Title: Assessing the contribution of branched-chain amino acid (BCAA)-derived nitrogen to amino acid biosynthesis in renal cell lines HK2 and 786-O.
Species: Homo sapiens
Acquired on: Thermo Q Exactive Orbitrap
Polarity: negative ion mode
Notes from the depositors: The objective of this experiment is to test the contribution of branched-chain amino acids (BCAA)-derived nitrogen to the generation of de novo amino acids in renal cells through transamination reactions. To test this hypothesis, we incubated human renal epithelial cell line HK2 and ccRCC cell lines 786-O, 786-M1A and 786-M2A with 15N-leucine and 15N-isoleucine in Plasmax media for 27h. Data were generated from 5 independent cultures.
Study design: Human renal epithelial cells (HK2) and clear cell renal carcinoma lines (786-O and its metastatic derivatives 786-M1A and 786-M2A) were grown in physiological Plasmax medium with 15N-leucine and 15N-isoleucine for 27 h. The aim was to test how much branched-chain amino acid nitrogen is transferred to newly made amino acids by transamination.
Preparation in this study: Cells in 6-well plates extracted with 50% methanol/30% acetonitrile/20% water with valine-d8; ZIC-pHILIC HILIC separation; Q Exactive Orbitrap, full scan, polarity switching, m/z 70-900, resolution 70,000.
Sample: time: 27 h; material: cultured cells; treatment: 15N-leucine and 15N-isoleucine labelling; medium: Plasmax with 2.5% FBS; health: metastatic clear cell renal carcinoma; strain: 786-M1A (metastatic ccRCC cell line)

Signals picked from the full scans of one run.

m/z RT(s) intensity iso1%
206.949 1183 7.6e5 -
117.928 1183 4.9e5 -
204.912 1183 4.4e5 -
272.882 1183 3.7e5 -
244.905 1183 3.1e5 -
182.931 1183 2.8e5 -
160.949 1183 2.7e5 -
192.911 1183 2.4e5 -
114.934 1183 2.3e5 -
200.941 1183 2.2e5 -
143.915 1183 2.0e5 -
272.921 1183 2.0e5 -
312.913 1183 1.8e5 -
139.975 1183 1.8e5 -
146.024 1183 1.8e5 16
178.933 1183 1.6e5 -
310.877 1183 1.6e5 -
196.902 1183 1.5e5 -
99.926 1183 1.4e5 -
416.841 1183 1.4e5 -
78.959 1183 1.2e5 -
134.894 1183 1.2e5 -
118.926 1183 1.1e5 -
95.985 1183 9.7e4 -
238.888 1183 8.8e4 -
273.882 1183 8.2e4 -
264.907 1183 6.2e4 -
180.951 1183 5.8e4 -
118.957 1183 5.7e4 -
133.014 1183 5.5e4 -
370.871 1183 5.0e4 -
121.029 1185 6.6e5 -
85.029 1187 1.9e5 -
255.900 1187 6.1e4 -
346.844 1187 5.0e4 -
172.957 1188 9.6e5 -
80.917 1188 1.9e5 -
76.970 1188 1.7e5 -
156.948 1190 5.1e4 -
138.019 1194 4.8e5 -
76.970 1194 1.6e5 -
116.959 1196 2.7e5 -
134.894 1196 5.9e4 -
125.900 1197 1.5e5 -
76.970 1200 1.6e5 -
121.029 1201 6.6e5 -
84.009 1204 4.5e5 -
85.029 1206 1.7e5 -
157.123 1207 8.4e5 -
129.092 1207 4.3e5 -
138.019 1210 4.8e5 -
125.900 1210 1.4e5 -
235.904 1211 6.3e4 -
118.009 1213 1.4e5 -
85.029 1215 1.7e5 -
98.024 1219 2.3e5 -
76.970 1219 1.6e5 -
494.797 1219 5.5e4 -
115.003 1220 7.9e4 -
428.825 1220 5.4e4 -
190.918 1222 1.0e5 -
129.055 1223 1.6e5 -
154.959 1224 7.8e4 -
125.900 1226 1.3e5 -
148.961 1226 6.5e4 -
107.934 1227 2.2e5 -
85.029 1228 1.7e5 -
322.861 1228 6.2e4 -
157.123 1230 8.6e5 -
85.029 1232 1.7e5 -
157.123 1235 8.7e5 -
172.957 1235 8.1e5 -
98.024 1235 2.4e5 -
285.877 1235 5.0e4 -
115.040 1236 2.2e5 8
152.927 1236 6.9e4 -
129.055 1239 1.6e5 -
256.890 1239 1.3e5 -
115.003 1241 7.3e4 -
144.975 1243 5.9e5 -
143.915 1243 1.7e5 -
191.019 1243 1.5e5 -
168.960 1243 1.2e5 -
157.123 1244 8.6e5 -
164.939 1244 1.2e5 -
388.833 1244 7.4e4 -
121.029 1245 6.1e5 -
172.970 1245 1.8e5 -
296.882 1245 6.1e4 -
120.972 1248 4.2e5 -
134.961 1248 2.9e5 -
165.019 1248 2.4e5 -
156.942 1249 9.3e5 -
98.967 1249 6.8e4 -
85.029 1250 1.7e5 -
76.970 1252 1.7e5 -
338.859 1254 5.1e4 -
125.900 1255 1.5e5 -
98.024 1259 2.3e5 -
76.970 1259 1.7e5 -
